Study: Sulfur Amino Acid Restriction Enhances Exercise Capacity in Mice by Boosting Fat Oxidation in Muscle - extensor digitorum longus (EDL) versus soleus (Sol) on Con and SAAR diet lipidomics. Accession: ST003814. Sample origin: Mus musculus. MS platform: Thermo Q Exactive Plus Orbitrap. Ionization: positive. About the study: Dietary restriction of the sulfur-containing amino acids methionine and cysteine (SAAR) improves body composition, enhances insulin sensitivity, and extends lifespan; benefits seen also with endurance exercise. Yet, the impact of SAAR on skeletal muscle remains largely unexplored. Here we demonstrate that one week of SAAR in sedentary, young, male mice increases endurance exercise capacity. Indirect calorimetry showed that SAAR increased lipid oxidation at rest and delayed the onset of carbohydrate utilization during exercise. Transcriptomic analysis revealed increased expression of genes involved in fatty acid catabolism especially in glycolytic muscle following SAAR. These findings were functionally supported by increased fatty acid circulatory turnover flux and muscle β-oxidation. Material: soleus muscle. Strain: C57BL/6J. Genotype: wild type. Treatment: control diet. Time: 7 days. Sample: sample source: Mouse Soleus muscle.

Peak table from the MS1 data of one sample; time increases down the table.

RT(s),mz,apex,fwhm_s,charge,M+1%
1177,960.818,5.5e5,7,1,71
1177,926.797,4.1e5,7,-,-
1177,688.632,2.7e5,10,-,-
1178,934.785,1.1e6,10,-,-
1180,874.587,5.8e5,10,-,-
1181,877.721,1.9e6,13,1,67
1181,871.946,1.8e6,10,-,-
1181,972.798,5.6e5,20,1,69
1181,982.842,4.2e5,6,-,-
1181,973.859,3.3e5,11,-,-
1182,855.742,2.0e6,11,1,62
1182,937.795,1.9e6,11,1,69
1182,944.827,1.2e6,11,1,54
1182,874.605,8.2e5,11,-,-
1182,577.509,7.0e5,13,-,-
1182,986.836,6.0e5,8,1,57
1182,837.731,3.7e5,11,-,-
1182,996.858,3.3e5,8,-,-
1182,526.431,3.2e5,15,-,-
1182,780.595,3.0e5,15,-,-
1184,946.860,6.9e5,14,-,-
1184,993.865,3.5e5,20,-,-
1187,866.818,1.3e6,10,1,69
1187,873.580,6.3e5,6,-,-
1187,263.236,4.9e5,35,-,-
1188,881.756,1.5e6,11,1,63
1188,963.810,1.4e6,11,1,66
1188,897.928,1.4e6,8,-,-
1188,970.840,7.1e5,21,-,-
1188,848.667,6.3e5,8,-,-
1188,806.569,4.7e5,13,-,-
1188,834.601,3.3e5,10,-,-
1189,927.815,2.5e6,15,-,-
1189,903.739,1.4e6,11,1,61
1189,977.825,3.4e5,4,-,-
1189,603.524,3.4e5,10,-,-
1189,822.004,2.7e5,7,-,-
1191,523.471,6.9e5,8,1,18
1191,865.804,4.6e5,4,-,-
1191,827.707,4.0e5,8,-,-
1191,954.809,3.0e5,7,-,-
1191,546.399,2.9e5,27,-,-
1191,570.456,2.8e5,11,-,-
1192,910.782,1.5e6,17,-,-
1192,823.509,3.6e5,6,-,-
1192,805.726,3.4e5,7,-,-
1192,598.938,3.2e5,14,-,-
1192,864.801,3.2e5,8,-,-
1194,853.723,1.6e6,10,1,51
1194,849.560,1.3e6,7,1,57
1194,831.743,6.9e5,11,-,-
1194,992.861,5.4e5,20,-,-
1194,897.916,5.1e5,7,-,-
1194,730.652,3.5e5,7,-,-
1194,468.388,2.8e5,36,-,-
1195,890.817,1.4e6,8,1,65
1195,847.986,1.3e6,7,-,-
1195,920.827,9.8e5,8,1,80
1195,974.814,9.6e5,7,1,68
1195,714.638,9.2e5,8,1,60
1195,936.799,8.3e5,8,-,-
1195,928.810,6.6e5,6,-,-
1195,343.294,2.7e5,10,-,-
1196,551.502,2.3e6,10,1,36
1196,962.837,7.3e5,8,1,59
1196,994.878,6.6e5,13,1,49
1196,810.753,5.1e5,10,1,55
1196,849.050,2.5e5,10,-,-
1196,976.852,2.4e5,6,-,-
1198,875.604,1.1e6,14,1,48
1198,947.844,5.7e5,24,1,65
1198,595.940,3.5e5,13,-,-
1198,313.273,3.3e5,13,-,-
1198,537.535,2.4e5,18,-,-
1201,939.811,2.1e6,15,1,56
1201,857.758,1.9e6,11,-,-
1201,879.738,1.6e6,15,1,61
1201,873.963,1.6e6,8,-,-
1201,916.810,6.9e5,10,-,-
1201,875.078,3.1e5,13,-,-
1201,859.763,2.7e5,15,-,-
1202,946.841,8.6e5,15,-,-
1202,948.874,5.5e5,11,-,-
1202,930.809,5.3e5,8,-,-
1203,974.873,2.7e5,7,-,-
1205,858.760,7.4e5,13,-,-
1205,876.622,5.9e5,13,-,-
1205,988.852,4.8e5,13,1,77
1205,482.404,2.7e5,15,-,-
1206,838.776,9.5e5,14,-,-
1208,902.669,1.1e6,13,1,37
1208,873.949,5.3e5,8,-,-
1208,974.889,4.7e5,7,-,-
1208,903.397,2.9e5,8,-,-
1208,590.425,2.8e5,14,-,-
1209,905.754,1.7e6,11,1,80
1209,899.942,1.6e6,11,-,-
1209,883.773,1.5e6,11,1,58
1209,848.668,5.5e5,25,-,-
1209,844.740,5.0e5,14,1,66
